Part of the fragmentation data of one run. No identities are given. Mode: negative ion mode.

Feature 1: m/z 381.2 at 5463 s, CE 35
337.3 = 41
319.3 = 100
309.4 = 6
293.3 = 10

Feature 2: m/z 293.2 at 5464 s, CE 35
279.1 = 6
278.1 = 8
276.9 = 8
276.3 = 100
275.4 = 49
266.1 = 10
265.2 = 6
258.1 = 11
252.1 = 19
251.0 = 7
250.2 = 47
236.1 = 15
220.4 = 12
210.3 = 11

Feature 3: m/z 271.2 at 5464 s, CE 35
255.3 = 7
253.3 = 100
251.2 = 9
243.3 = 11
241.2 = 5
235.3 = 14
229.1 = 5
227.0 = 47
225.3 = 62
209.2 = 12
186.7 = 4
126.8 = 5
86.9 = 6

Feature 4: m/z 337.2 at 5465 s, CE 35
294.3 = 100
293.4 = 42
183.1 = 21

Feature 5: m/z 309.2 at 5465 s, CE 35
291.3 = 100
265.4 = 49

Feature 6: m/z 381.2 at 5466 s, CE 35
337.2 = 40
319.3 = 100
309.4 = 7
293.4 = 11

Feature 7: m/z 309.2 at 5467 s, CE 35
291.3 = 100
265.4 = 42

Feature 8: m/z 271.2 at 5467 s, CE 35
255.3 = 11
253.2 = 100
243.1 = 5
235.3 = 14
227.1 = 22
225.3 = 39
197.2 = 5

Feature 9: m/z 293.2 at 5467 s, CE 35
279.1 = 12
277.1 = 48
276.3 = 100
275.6 = 97
266.3 = 15
265.2 = 10
258.0 = 11
250.1 = 48
246.2 = 36
237.0 = 9
226.3 = 8
208.9 = 11
158.2 = 15
141.4 = 21

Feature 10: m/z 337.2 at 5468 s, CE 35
320.2 = 5
294.3 = 100
293.3 = 26
182.9 = 21

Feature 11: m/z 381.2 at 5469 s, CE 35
337.2 = 39
319.3 = 100
309.3 = 6
293.4 = 12

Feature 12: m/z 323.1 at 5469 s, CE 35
305.1 = 68
279.2 = 6
275.2 = 8
235.1 = 16
233.0 = 100
221.0 = 23
203.1 = 17
179.0 = 17
161.0 = 95
142.9 = 31
131.0 = 5
118.9 = 7
113.0 = 38
101.0 = 25

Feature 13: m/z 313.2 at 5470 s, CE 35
313.2 = 6
297.1 = 5
296.2 = 6
295.2 = 100
269.2 = 30
267.3 = 7
253.3 = 34
251.4 = 66
249.2 = 5
241.3 = 5
213.1 = 8
198.9 = 5
185.0 = 17
184.0 = 9

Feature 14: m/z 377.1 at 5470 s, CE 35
359.1 = 34
341.2 = 100
335.4 = 11
323.1 = 24
317.1 = 19
279.3 = 10
263.0 = 26
251.0 = 18
229.3 = 10
220.9 = 21
215.1 = 21
179.1 = 83
178.5 = 15
161.0 = 66

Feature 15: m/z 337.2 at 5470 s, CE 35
320.1 = 5
294.4 = 100
293.4 = 37
182.9 = 20

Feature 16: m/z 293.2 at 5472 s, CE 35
276.1 = 5
275.1 = 100
265.0 = 6
251.3 = 5
249.2 = 6
230.8 = 4
203.1 = 6
179.3 = 4
97.0 = 5
89.2 = 5

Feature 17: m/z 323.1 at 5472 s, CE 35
305.1 = 50
293.2 = 11
275.0 = 13
235.2 = 13
233.1 = 92
221.1 = 18
203.1 = 8
179.0 = 23
160.9 = 100
143.0 = 36
125.1 = 10
119.0 = 8
112.9 = 38
101.0 = 22

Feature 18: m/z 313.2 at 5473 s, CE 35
297.2 = 5
295.2 = 100
286.5 = 4
269.2 = 20
267.4 = 8
253.2 = 53
251.4 = 71
235.3 = 7
213.1 = 7
199.1 = 7
185.1 = 12

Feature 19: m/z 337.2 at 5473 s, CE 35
323.3 = 29
321.2 = 100
295.3 = 40
294.3 = 25
293.2 = 18
271.3 = 10
197.1 = 5
184.0 = 11
183.0 = 66

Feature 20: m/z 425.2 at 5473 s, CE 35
409.0 = 11
407.3 = 100
406.5 = 11
398.0 = 29
395.5 = 16
389.1 = 31
382.6 = 28
381.2 = 44
379.2 = 19
365.4 = 10
363.5 = 15
353.4 = 17
299.3 = 14
295.1 = 15

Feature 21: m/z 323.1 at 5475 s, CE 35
305.1 = 63
279.3 = 7
235.0 = 8
233.1 = 89
221.1 = 15
203.1 = 16
179.0 = 16
161.0 = 100
143.0 = 29
130.9 = 8
125.0 = 12
118.8 = 6
112.9 = 34
100.9 = 22

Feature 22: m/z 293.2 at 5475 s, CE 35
276.0 = 8
275.1 = 100
251.3 = 8
249.2 = 15
225.4 = 9
203.1 = 8
131.2 = 8
96.9 = 6

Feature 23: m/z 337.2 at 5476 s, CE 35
293.3 = 100

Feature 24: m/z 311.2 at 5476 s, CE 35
311.2 = 19
293.3 = 26
292.5 = 11
267.4 = 11
253.2 = 4
249.3 = 33
248.7 = 5
247.2 = 8
198.0 = 6
197.0 = 8
184.0 = 17
182.9 = 100

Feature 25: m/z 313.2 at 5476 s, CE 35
313.3 = 8
297.2 = 18
295.3 = 100
294.7 = 5
269.3 = 25
267.4 = 14
253.3 = 62
251.3 = 62
241.2 = 11
219.3 = 6
213.2 = 20
199.1 = 6
197.1 = 5
185.2 = 13

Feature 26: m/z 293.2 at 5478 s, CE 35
278.3 = 5
276.1 = 6
275.1 = 100
265.3 = 7
249.3 = 25
247.2 = 5
202.9 = 13
185.3 = 10
130.9 = 8

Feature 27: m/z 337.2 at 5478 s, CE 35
319.2 = 5
293.3 = 100

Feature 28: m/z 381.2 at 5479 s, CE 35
338.3 = 34
337.4 = 21
320.4 = 100
319.3 = 45
310.3 = 8
309.2 = 5
294.4 = 17

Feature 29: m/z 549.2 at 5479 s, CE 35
531.9 = 7
531.0 = 15
505.1 = 13
503.3 = 100
495.1 = 6
437.0 = 4

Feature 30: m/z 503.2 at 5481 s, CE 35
494.3 = 17
485.7 = 16
484.8 = 23
458.9 = 16
457.0 = 30
413.0 = 17
389.4 = 10
341.2 = 57
323.2 = 100
281.0 = 17
263.1 = 14
221.1 = 39
179.0 = 27
161.2 = 12

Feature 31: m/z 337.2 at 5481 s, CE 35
319.3 = 7
293.3 = 100

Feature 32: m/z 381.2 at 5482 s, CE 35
364.9 = 4
338.3 = 41
337.3 = 28
320.3 = 100
319.2 = 51
310.4 = 4
294.4 = 11
293.3 = 5

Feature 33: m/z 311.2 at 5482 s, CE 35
311.3 = 18
293.2 = 36
292.6 = 5
267.3 = 16
249.3 = 40
247.2 = 12
239.2 = 5
225.1 = 5
211.2 = 5
198.1 = 6
197.0 = 18
184.0 = 18
183.0 = 100
170.1 = 6

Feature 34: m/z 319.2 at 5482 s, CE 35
301.3 = 16
299.2 = 5
275.2 = 100
124.0 = 5

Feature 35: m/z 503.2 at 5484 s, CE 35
486.3 = 10
485.2 = 65
484.5 = 31
466.3 = 10
459.4 = 23
448.4 = 13
414.4 = 13
341.1 = 38
323.2 = 100
281.1 = 18
277.5 = 10
221.0 = 26
179.0 = 32
160.9 = 13

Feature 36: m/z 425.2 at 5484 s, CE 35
409.0 = 20
407.3 = 100
405.0 = 12
381.5 = 64
379.3 = 33
371.4 = 12
367.2 = 19
363.3 = 37
357.3 = 21
301.4 = 15
299.4 = 14
297.4 = 15
272.7 = 14
264.0 = 13

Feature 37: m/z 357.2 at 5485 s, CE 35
341.4 = 25
339.2 = 100
299.3 = 6
297.3 = 5
285.3 = 7
283.3 = 4
271.2 = 4
229.3 = 5
215.0 = 4

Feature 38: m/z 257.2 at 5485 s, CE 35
241.1 = 11
239.1 = 100
213.3 = 51
211.3 = 35
209.3 = 4
197.2 = 13
195.3 = 28
183.1 = 8
179.1 = 9
154.9 = 5
138.9 = 7

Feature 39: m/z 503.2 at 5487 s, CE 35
485.1 = 56
484.2 = 12
475.7 = 13
457.3 = 19
447.6 = 12
443.3 = 21
389.4 = 14
341.3 = 55
323.1 = 100
280.7 = 30
262.9 = 21
221.0 = 22
179.1 = 23
161.0 = 44

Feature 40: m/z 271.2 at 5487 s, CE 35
253.2 = 100
251.4 = 11
235.0 = 21
227.8 = 7
227.0 = 25
225.3 = 72
209.2 = 7
197.0 = 7

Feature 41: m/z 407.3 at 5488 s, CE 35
389.3 = 100

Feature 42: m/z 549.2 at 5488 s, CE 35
531.0 = 24
513.2 = 5
505.2 = 11
504.2 = 12
503.4 = 100
502.7 = 6
495.6 = 6
491.0 = 6
484.8 = 5
462.0 = 4
451.3 = 4
445.0 = 4
293.2 = 6
280.7 = 5

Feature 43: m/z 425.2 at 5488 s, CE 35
409.6 = 11
407.3 = 100
389.2 = 14
381.4 = 78
379.5 = 19
363.5 = 29
362.3 = 10
355.5 = 9
353.5 = 14
345.2 = 11
323.3 = 10
299.4 = 27
211.3 = 15
178.0 = 12

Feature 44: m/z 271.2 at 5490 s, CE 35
255.2 = 19
253.3 = 100
241.3 = 4
235.2 = 15
227.2 = 16
225.3 = 44
215.1 = 4
211.0 = 7

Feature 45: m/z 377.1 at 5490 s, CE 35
360.3 = 9
359.1 = 29
358.4 = 20
344.5 = 10
341.1 = 100
319.5 = 7
281.0 = 7
262.9 = 28
237.2 = 10
233.2 = 9
221.1 = 22
214.7 = 9
178.9 = 81
161.0 = 61

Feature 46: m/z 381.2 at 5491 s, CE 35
363.2 = 23
345.4 = 4
337.2 = 60
334.3 = 4
333.1 = 4
319.3 = 100
313.4 = 5
309.2 = 7
293.4 = 15

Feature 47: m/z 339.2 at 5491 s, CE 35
339.2 = 9
323.4 = 37
322.1 = 6
321.2 = 100
311.3 = 5
295.2 = 11
293.0 = 9
275.3 = 8
271.3 = 8
225.1 = 4
197.1 = 9
183.9 = 10
183.0 = 76
169.9 = 6

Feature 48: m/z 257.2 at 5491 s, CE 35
241.2 = 9
239.0 = 100
229.4 = 9
215.3 = 9
214.2 = 6
213.1 = 26
211.2 = 96
195.1 = 7
185.1 = 10
183.1 = 6
157.1 = 9
141.1 = 12
109.0 = 6
94.8 = 7

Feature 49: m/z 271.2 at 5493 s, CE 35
255.3 = 6
253.1 = 100
235.3 = 16
227.3 = 20
225.3 = 52
211.2 = 5
209.2 = 13
199.3 = 4

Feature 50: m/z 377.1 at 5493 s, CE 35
359.3 = 41
358.6 = 14
349.4 = 11
341.2 = 100
340.6 = 9
322.9 = 10
292.9 = 11
280.7 = 15
262.9 = 22
250.7 = 19
221.1 = 11
179.0 = 89
161.1 = 55
113.0 = 8

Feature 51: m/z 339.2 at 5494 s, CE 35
323.4 = 39
321.2 = 100
311.3 = 5
296.3 = 4
295.1 = 9
293.3 = 9
285.2 = 6
271.2 = 8
197.1 = 7
184.1 = 12
183.0 = 77

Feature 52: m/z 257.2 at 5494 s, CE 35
241.2 = 9
239.1 = 100
237.3 = 8
229.2 = 5
213.9 = 5
213.2 = 36
211.3 = 50
197.2 = 6
195.1 = 6
177.1 = 11
169.0 = 7
160.0 = 7
132.0 = 5
95.0 = 5

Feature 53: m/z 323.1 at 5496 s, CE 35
305.2 = 61
277.2 = 5
235.1 = 5
233.1 = 100
221.1 = 30
215.0 = 8
203.0 = 8
179.0 = 13
161.0 = 97
142.9 = 28
130.9 = 7
118.9 = 8
112.9 = 45
100.9 = 32

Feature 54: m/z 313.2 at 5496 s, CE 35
295.3 = 100
285.1 = 6
269.3 = 27
267.4 = 13
253.2 = 75
251.3 = 56
249.1 = 6
241.0 = 12
233.2 = 6
227.1 = 6
213.2 = 4
199.2 = 7
197.3 = 6
185.1 = 10

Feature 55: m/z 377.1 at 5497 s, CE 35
359.2 = 25
358.3 = 16
341.1 = 58
333.0 = 27
323.0 = 10
321.2 = 8
305.2 = 12
293.1 = 10
281.3 = 8
262.9 = 20
250.4 = 10
221.0 = 24
178.9 = 100
161.0 = 39

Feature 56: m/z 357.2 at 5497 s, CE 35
341.4 = 29
339.3 = 100
323.3 = 9
315.3 = 6
313.2 = 5
297.2 = 4
287.2 = 5
285.4 = 6
263.3 = 6

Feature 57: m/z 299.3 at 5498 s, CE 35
284.2 = 10
283.2 = 18
281.4 = 100
280.5 = 15
270.9 = 7
263.2 = 37
256.0 = 9
255.4 = 42
254.5 = 18
253.3 = 48
237.4 = 14
199.1 = 9
170.9 = 11
92.8 = 8

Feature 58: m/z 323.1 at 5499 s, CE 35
305.2 = 70
279.3 = 17
251.0 = 8
233.1 = 98
221.1 = 22
214.9 = 9
203.0 = 19
179.0 = 16
160.9 = 100
142.9 = 27
130.9 = 9
125.0 = 8
113.0 = 39
100.9 = 27

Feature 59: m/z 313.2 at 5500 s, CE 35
313.4 = 5
297.3 = 7
295.3 = 100
269.1 = 29
268.4 = 5
267.3 = 17
253.2 = 84
251.4 = 60
249.3 = 5
235.0 = 6
233.2 = 6
213.1 = 5
199.1 = 9
184.9 = 19

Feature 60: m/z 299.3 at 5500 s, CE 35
283.3 = 16
282.3 = 9
281.3 = 100
279.3 = 6
271.2 = 8
263.1 = 16
257.1 = 10
255.2 = 54
254.1 = 10
253.2 = 48
237.2 = 13
228.3 = 7
227.1 = 9
202.3 = 7

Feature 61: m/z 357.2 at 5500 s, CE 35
341.3 = 24
339.3 = 100
323.4 = 8
315.4 = 5
299.3 = 5
297.2 = 4
285.4 = 4
215.3 = 5

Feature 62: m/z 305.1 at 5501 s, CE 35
287.1 = 100
286.3 = 45
277.3 = 21
269.0 = 13
261.3 = 31
259.0 = 11
235.3 = 15
215.0 = 21
213.2 = 19
161.1 = 20
142.9 = 33
124.9 = 15
115.2 = 9
112.9 = 21

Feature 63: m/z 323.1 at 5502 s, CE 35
305.1 = 63
293.1 = 6
279.1 = 14
275.2 = 7
233.0 = 78
221.1 = 20
203.1 = 12
178.9 = 14
167.0 = 5
160.9 = 100
142.9 = 25
119.0 = 5
112.9 = 31
100.9 = 17

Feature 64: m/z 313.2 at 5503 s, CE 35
295.2 = 88
281.3 = 7
269.2 = 32
267.3 = 10
253.2 = 100
251.3 = 82
249.3 = 6
247.1 = 8
241.2 = 9
233.3 = 9
225.6 = 8
213.3 = 14
197.2 = 6
185.0 = 13

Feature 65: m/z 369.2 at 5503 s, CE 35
325.2 = 21
323.1 = 100
307.3 = 44
281.4 = 6

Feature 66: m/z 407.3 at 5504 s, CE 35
389.3 = 100

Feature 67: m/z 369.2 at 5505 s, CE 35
351.1 = 5
325.3 = 26
323.2 = 100
307.3 = 65
297.4 = 5
281.4 = 8

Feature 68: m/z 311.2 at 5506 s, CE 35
311.3 = 17
293.3 = 38
267.2 = 11
253.1 = 6
249.3 = 39
247.3 = 11
239.1 = 5
225.0 = 6
198.0 = 6
197.0 = 10
184.1 = 18
183.0 = 100
169.9 = 5

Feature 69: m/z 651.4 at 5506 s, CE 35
636.1 = 7
634.3 = 15
633.1 = 21
607.1 = 9
569.4 = 11
533.4 = 8
503.5 = 17
471.6 = 100
469.3 = 6
395.7 = 8
327.4 = 14
309.5 = 16
283.4 = 6
224.3 = 6

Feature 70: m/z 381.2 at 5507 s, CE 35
363.3 = 21
337.2 = 56
333.1 = 6
319.3 = 100
309.4 = 13
293.2 = 20

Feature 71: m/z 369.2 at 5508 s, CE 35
325.3 = 41
323.1 = 73
307.3 = 100
297.3 = 6
281.3 = 11

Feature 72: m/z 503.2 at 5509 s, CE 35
486.4 = 7
485.2 = 11
484.5 = 14
459.3 = 15
458.6 = 9
441.6 = 17
440.4 = 100
422.5 = 7
413.3 = 7
341.1 = 20
323.1 = 55
220.9 = 13
178.9 = 12
161.0 = 24

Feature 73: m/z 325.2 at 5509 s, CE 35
325.3 = 7
307.3 = 10
281.3 = 100
184.0 = 4
183.0 = 28

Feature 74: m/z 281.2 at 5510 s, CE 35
266.2 = 7
265.2 = 43
264.2 = 7
263.2 = 100
240.1 = 13
239.2 = 24
237.0 = 56
235.3 = 14
223.4 = 12
209.2 = 5
197.3 = 8
187.2 = 6
185.1 = 7
81.0 = 5

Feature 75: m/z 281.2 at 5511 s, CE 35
266.0 = 8
265.1 = 51
264.0 = 7
263.2 = 100
253.3 = 10
239.2 = 19
237.1 = 29
225.2 = 5
221.3 = 4
219.2 = 6

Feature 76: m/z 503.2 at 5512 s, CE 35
485.5 = 11
484.4 = 23
467.2 = 21
440.5 = 100
439.3 = 14
422.3 = 13
388.9 = 10
341.2 = 24
323.1 = 90
280.8 = 23
262.9 = 19
221.1 = 33
179.0 = 33
161.0 = 12

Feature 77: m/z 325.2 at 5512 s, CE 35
325.2 = 5
307.3 = 7
281.3 = 100
183.0 = 19

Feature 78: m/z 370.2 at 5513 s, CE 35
326.3 = 41
325.5 = 17
324.2 = 24
308.2 = 100
307.3 = 36
298.4 = 8
282.4 = 9
281.4 = 4

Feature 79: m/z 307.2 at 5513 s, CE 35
289.2 = 6
263.3 = 100
124.0 = 24

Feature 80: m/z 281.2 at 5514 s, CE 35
281.1 = 5
266.2 = 11
265.2 = 39
263.2 = 100
239.3 = 25
238.1 = 5
237.3 = 22
209.1 = 4
187.1 = 5

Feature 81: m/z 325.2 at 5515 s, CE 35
307.4 = 6
281.3 = 100
182.9 = 13

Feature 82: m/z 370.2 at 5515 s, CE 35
326.2 = 41
325.3 = 13
324.2 = 23
308.3 = 100
307.2 = 28
298.3 = 6
282.4 = 9
281.5 = 5

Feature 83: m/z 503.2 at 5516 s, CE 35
485.6 = 10
484.7 = 18
467.0 = 24
459.5 = 11
441.5 = 13
440.5 = 100
407.1 = 5
341.1 = 15
323.2 = 28
281.1 = 6
263.1 = 17
221.1 = 16
178.7 = 9
161.0 = 16

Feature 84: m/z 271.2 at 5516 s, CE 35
255.4 = 5
253.3 = 100
235.3 = 9
227.0 = 22
225.3 = 47
211.4 = 4
209.2 = 4
199.2 = 4

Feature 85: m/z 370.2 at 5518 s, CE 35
326.3 = 42
325.4 = 27
324.1 = 16
308.3 = 100
307.3 = 46
298.4 = 5
297.5 = 4
282.4 = 9
281.3 = 6

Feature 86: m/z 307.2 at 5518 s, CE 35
263.3 = 100
124.0 = 16

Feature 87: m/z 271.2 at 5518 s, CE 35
255.3 = 9
253.2 = 100
251.4 = 6
235.4 = 14
228.9 = 5
227.2 = 26
225.2 = 45
211.2 = 4
209.2 = 5
154.9 = 7

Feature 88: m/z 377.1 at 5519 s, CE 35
360.3 = 5
359.2 = 14
348.4 = 5
341.2 = 67
333.3 = 10
332.5 = 6
287.2 = 8
281.0 = 7
262.7 = 9
261.0 = 5
250.4 = 5
221.1 = 20
178.9 = 100
161.0 = 53

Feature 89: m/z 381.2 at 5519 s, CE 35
363.2 = 10
337.2 = 46
319.4 = 100
309.3 = 6
293.4 = 52

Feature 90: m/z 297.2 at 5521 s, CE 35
279.3 = 58
253.3 = 100
184.1 = 6
183.1 = 17

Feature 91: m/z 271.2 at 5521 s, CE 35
255.1 = 10
253.2 = 100
241.2 = 6
235.3 = 9
227.3 = 22
225.2 = 55
214.9 = 5
211.5 = 6
209.0 = 6

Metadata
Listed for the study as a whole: food metagenome, blank sample
Mass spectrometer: LTQ-FT (Thermo Fisher Scientific)
This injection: food: Honey; organism: food metagenome
Study: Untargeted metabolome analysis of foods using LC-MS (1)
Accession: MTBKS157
